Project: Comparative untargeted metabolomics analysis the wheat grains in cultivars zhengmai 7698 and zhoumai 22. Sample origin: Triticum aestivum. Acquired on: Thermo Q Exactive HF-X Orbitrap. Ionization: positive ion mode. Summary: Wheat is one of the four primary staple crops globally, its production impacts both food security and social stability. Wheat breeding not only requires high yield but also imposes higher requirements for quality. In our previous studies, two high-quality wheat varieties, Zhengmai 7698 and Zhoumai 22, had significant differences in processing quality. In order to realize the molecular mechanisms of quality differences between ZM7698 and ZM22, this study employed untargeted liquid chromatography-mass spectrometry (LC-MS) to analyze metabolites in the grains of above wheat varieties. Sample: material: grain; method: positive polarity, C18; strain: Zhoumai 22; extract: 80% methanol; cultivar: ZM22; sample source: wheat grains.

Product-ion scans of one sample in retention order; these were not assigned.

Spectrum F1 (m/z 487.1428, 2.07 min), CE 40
487.140[999] 425.168[35] 300.983[41] 300.945[60] 158.974[38] 90.008[30] 88.919[30] 85.029[56]

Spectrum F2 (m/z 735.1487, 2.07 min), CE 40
709.206[652] 423.082[326] 321.049[325] 300.982[999] 300.941[614] 261.029[415] 219.019[331] 201.007[440] 170.997[628] 158.997[293] 69.027[196] 61.049[203]

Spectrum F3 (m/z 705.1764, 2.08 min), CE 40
705.186[877] 543.128[387] 339.904[324] 300.975[999] 262.772[364] 193.951[338] 156.931[353] 65.967[298]

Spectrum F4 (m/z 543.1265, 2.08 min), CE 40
543.132[999] 505.697[10] 382.020[22] 381.079[123] 363.066[16] 300.951[21] 219.019[11] 216.187[58] 216.161[36] 215.973[13] 201.007[15] 170.997[14] 98.976[12] 73.945[11]

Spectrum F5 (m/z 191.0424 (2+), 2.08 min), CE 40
177.956[597] 176.985[322] 174.076[222] 163.977[262] 158.974[247] 148.990[287] 148.076[999] 146.023[225] 145.967[364] 144.959[226] 130.979[727] 114.984[359] 98.976[354] 62.061[311]

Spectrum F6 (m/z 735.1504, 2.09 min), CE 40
712.756[301] 423.079[441] 321.048[307] 300.979[999] 261.027[498] 247.250[270] 219.018[496] 201.008[306] 170.996[429] 110.976[483] 99.868[322] 98.976[582] 56.984[254]

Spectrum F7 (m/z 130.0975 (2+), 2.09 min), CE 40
219.693[180] 217.615[999] 217.589[344] 192.574[180] 144.393[155] 127.753[155] 102.969[172] 94.181[163] 84.960[940] 84.045[232] 73.795[180] 72.938[432] 62.370[183] 58.141[186]

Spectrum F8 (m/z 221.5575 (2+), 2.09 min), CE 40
216.790[59] 216.763[46] 176.072[33] 175.976[31] 175.148[36] 160.076[55] 148.076[55] 111.081[53] 105.935[32] 104.107[482] 90.948[31] 74.061[49] 72.938[31] 58.066[999]

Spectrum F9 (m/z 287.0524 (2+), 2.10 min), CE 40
291.002[382] 287.052[482] 215.612[432] 206.026[999] 197.021[441] 145.050[234] 143.002[258] 128.023[297] 127.039[372] 119.018[306] 98.976[415] 97.029[304] 85.029[780] 69.034[234]

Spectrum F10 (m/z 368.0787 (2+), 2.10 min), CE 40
272.567[194] 272.066[999] 261.029[78] 216.589[189] 191.039[272] 182.977[72] 182.034[172] 158.997[77] 155.028[70] 127.039[65] 98.976[63] 97.029[113] 85.029[86] 73.029[102]

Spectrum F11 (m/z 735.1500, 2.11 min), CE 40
423.085[979] 372.799[718] 353.724[665] 300.970[979] 300.128[680] 275.263[621] 261.029[999] 201.008[818] 181.017[682] 158.998[679] 99.965[719]

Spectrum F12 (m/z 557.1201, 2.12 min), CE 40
557.117[323] 396.035[999] 395.066[503] 275.995[681] 275.026[253] 245.051[668] 203.972[223] 187.045[238] 185.029[238] 173.961[270] 173.030[270] 169.035[532] 155.019[287] 144.958[244]

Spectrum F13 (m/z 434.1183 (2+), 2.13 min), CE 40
434.117[584] 353.593[164] 353.092[999] 272.066[312] 264.077[103] 263.563[94] 263.060[274] 214.266[179] 191.039[322] 182.034[494] 127.039[118] 97.029[101] 85.029[159] 69.034[90]

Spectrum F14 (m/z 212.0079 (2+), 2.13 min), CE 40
215.919[512] 189.005[348] 180.000[999] 158.996[450] 156.997[838] 147.991[424] 144.007[414] 135.002[311] 134.005[764] 125.000[385] 111.002[799] 110.060[523] 101.997[777] 89.008[467]

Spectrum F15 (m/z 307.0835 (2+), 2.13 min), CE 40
291.065[43] 245.059[63] 233.059[298] 215.048[40] 179.049[999] 170.027[52] 162.022[609] 144.011[178] 142.032[144] 130.050[248] 116.017[242] 84.045[433] 76.022[943] 58.996[83]

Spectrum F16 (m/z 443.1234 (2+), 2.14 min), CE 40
443.123[90] 362.097[318] 281.072[119] 277.001[165] 272.568[181] 272.065[999] 261.029[116] 213.632[359] 200.045[141] 191.039[350] 182.033[202] 127.039[131] 97.029[93] 85.029[126]

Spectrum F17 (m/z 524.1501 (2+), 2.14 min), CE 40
524.143[300] 443.122[925] 362.096[367] 353.091[641] 272.066[716] 216.047[999] 191.039[457] 182.082[425] 182.034[559] 165.055[262] 161.029[226] 136.076[230] 127.039[221] 85.029[384]

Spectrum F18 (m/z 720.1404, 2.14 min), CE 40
432.385[268] 300.978[331] 236.222[232] 217.252[690] 217.226[999] 59.898[227]

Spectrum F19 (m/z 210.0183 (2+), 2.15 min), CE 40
215.813[152] 193.034[89] 175.024[500] 167.972[123] 166.047[227] 157.013[474] 149.961[226] 147.029[567] 139.003[378] 129.018[999] 111.008[85] 106.026[65] 105.935[88] 55.935[66]

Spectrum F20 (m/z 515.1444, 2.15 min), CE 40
434.117[814] 385.715[437] 353.091[999] 300.975[678] 290.982[443] 252.773[405] 213.753[388] 191.173[370] 191.039[632] 182.034[507] 85.029[484] 59.014[388]

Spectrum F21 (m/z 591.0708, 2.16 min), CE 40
429.017[307] 411.006[193] 339.023[166] 309.012[169] 308.976[197] 300.982[224] 279.001[818] 236.991[396] 218.980[143] 214.236[200] 214.211[999] 188.969[191] 176.971[303] 160.974[172]

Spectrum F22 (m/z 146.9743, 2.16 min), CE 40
141.123[146] 129.018[999] 119.050[312] 103.939[184] 87.008[389] 68.998[729] 54.031[133]

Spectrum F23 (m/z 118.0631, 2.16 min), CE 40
106.275[376] 62.397[699] 59.074[999] 58.066[480]

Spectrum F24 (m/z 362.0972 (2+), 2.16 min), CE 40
281.071[999] 272.066[478] 221.592[263] 221.570[248] 215.083[525] 215.046[247] 200.045[331] 191.039[703] 182.034[303] 145.050[311] 127.039[406] 97.029[383] 85.029[772] 69.034[367]

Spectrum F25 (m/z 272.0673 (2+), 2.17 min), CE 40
272.065[968] 263.061[238] 261.028[162] 219.018[203] 200.044[334] 191.039[999] 182.034[575] 176.023[176] 170.997[167] 158.996[181] 146.023[182] 98.976[238] 85.029[169] 73.029[188]

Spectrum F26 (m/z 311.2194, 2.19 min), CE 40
311.219[999] 300.951[179] 294.100[125] 276.091[114] 150.059[64] 133.032[50] 121.065[68] 81.071[61] 78.018[79]

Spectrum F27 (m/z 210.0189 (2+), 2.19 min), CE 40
300.946[47] 193.034[97] 175.024[450] 167.971[81] 166.047[176] 157.013[485] 149.961[185] 147.029[527] 139.003[339] 129.018[999] 111.008[81] 106.026[60] 105.935[65] 55.935[49]

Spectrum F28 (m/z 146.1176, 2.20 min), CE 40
129.018[999] 119.049[176] 87.008[313] 72.938[130] 68.998[477] 56.943[123]

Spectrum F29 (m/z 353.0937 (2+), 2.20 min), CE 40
353.089[999] 300.966[212] 272.065[751] 263.059[180] 221.588[249] 215.229[175] 215.189[469] 215.148[135] 191.039[402] 182.034[336] 173.022[319] 158.997[148] 127.039[132] 85.029[171]

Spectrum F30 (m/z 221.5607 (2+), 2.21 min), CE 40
219.318[52] 193.159[38] 188.998[37] 176.073[43] 175.087[142] 160.076[60] 158.060[67] 148.075[68] 132.044[32] 130.065[40] 104.107[285] 90.948[34] 74.061[54] 58.066[999]
